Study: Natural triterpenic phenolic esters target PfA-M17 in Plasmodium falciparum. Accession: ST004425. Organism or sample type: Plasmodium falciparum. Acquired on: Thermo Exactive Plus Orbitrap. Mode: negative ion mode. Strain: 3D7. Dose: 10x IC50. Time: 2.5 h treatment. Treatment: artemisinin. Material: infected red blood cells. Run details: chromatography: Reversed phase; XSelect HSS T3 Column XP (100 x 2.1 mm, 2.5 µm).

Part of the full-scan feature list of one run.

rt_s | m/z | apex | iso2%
806 | 246.061 | 6.0e5 | -
807 | 273.094 | 5.4e5 | -
807 | 145.050 | 1.8e6 | -
807 | 191.088 | 7.3e5 | -
808 | 272.222 | 6.5e5 | -
808 | 230.066 | 4.1e5 | -
809 | 228.050 | 5.0e5 | -
810 | 219.086 | 8.0e5 | -
810 | 274.165 | 3.1e6 | -
810 | 302.196 | 1.0e6 | -
810 | 275.149 | 4.2e5 | -
811 | 288.180 | 9.7e5 | -
811 | 158.081 | 7.0e5 | -
811 | 175.024 | 5.0e5 | -
812 | 275.087 | 9.4e5 | -
812 | 299.232 | 9.3e5 | -
812 | 142.087 | 6.3e5 | -
812 | 185.081 | 4.8e5 | -
813 | 243.122 | 6.1e5 | -
813 | 320.206 | 5.4e5 | -
814 | 286.165 | 7.4e5 | -
814 | 214.144 | 5.3e5 | -
814 | 317.195 | 5.0e5 | -
814 | 289.164 | 1.8e6 | -
814 | 265.082 | 7.0e5 | -
814 | 292.175 | 6.1e5 | -
815 | 147.029 | 7.2e5 | -
815 | 386.032 | 4.8e5 | -
815 | 402.009 | 1.5e6 | -
815 | 382.099 | 6.2e5 | -
816 | 604.067 | 2.1e6 | -
816 | 587.027 | 8.5e5 | -
816 | 149.008 | 5.3e5 | -
817 | 199.006 | 8.4e5 | -
818 | 276.019 | 4.7e5 | -
819 | 175.096 | 4.7e5 | -
819 | 302.532 | 4.2e5 | -
819 | 219.123 | 4.0e5 | -
820 | 155.071 | 7.3e5 | -
820 | 245.077 | 4.7e5 | -
